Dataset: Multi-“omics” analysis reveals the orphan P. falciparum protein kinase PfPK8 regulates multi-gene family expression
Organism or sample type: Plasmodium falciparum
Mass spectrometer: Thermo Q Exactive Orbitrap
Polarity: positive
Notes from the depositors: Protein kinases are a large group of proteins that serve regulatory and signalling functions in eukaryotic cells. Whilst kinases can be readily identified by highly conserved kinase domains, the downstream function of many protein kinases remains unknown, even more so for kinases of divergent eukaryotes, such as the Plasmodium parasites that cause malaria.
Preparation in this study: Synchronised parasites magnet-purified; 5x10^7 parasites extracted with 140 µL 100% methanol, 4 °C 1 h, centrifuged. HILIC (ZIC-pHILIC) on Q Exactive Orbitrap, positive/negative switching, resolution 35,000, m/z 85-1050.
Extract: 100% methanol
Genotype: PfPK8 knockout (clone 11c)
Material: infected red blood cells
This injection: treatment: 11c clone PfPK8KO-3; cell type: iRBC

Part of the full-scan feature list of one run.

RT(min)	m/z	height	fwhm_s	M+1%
11.79	221.043	1.1e5	4	-
11.81	894.421	4.2e5	14	50
11.81	458.704	1.4e5	8	-
11.82	447.714	5.4e5	12	51
11.82	282.048	3.7e5	11	-
11.82	245.186	3.3e5	86	-
11.82	248.124	2.9e5	16	-
11.82	130.966	2.2e5	11	-
11.82	380.112	2.1e5	12	-
11.82	133.072	2.1e5	76	-
11.82	429.193	2.0e5	11	42
11.82	857.378	1.6e5	15	52
11.82	395.178	1.5e5	16	-
11.82	192.123	1.3e5	10	-
11.82	235.080	1.3e5	18	-
11.82	454.848	1.3e5	19	88
11.82	916.399	1.3e5	12	42
11.82	742.301	1.2e5	13	-
11.82	320.165	1.1e5	10	-
11.82	175.096	1.1e5	16	-
11.82	272.197	1.1e5	25	-
11.84	112.050	1.1e6	12	-
11.84	487.178	5.8e5	10	28
11.84	266.075	4.5e5	13	-
11.84	720.319	3.1e5	14	-
11.84	249.096	1.6e5	15	-
11.84	110.071	1.2e5	20	-
11.86	213.077	1.6e5	18	-
11.86	402.094	1.1e5	10	-
11.88	100.112	2.0e5	17	-
11.88	191.103	1.5e5	13	-
11.89	339.119	1.8e5	17	-
11.89	293.136	1.6e5	16	-
11.89	721.322	1.3e5	13	-
11.91	362.085	1.2e5	17	-
11.95	340.804	2.0e5	8	-
11.95	380.148	1.9e5	13	-
11.95	453.410	1.8e5	6	-
11.95	212.068	1.5e5	22	-
11.96	205.068	2.7e5	73	-
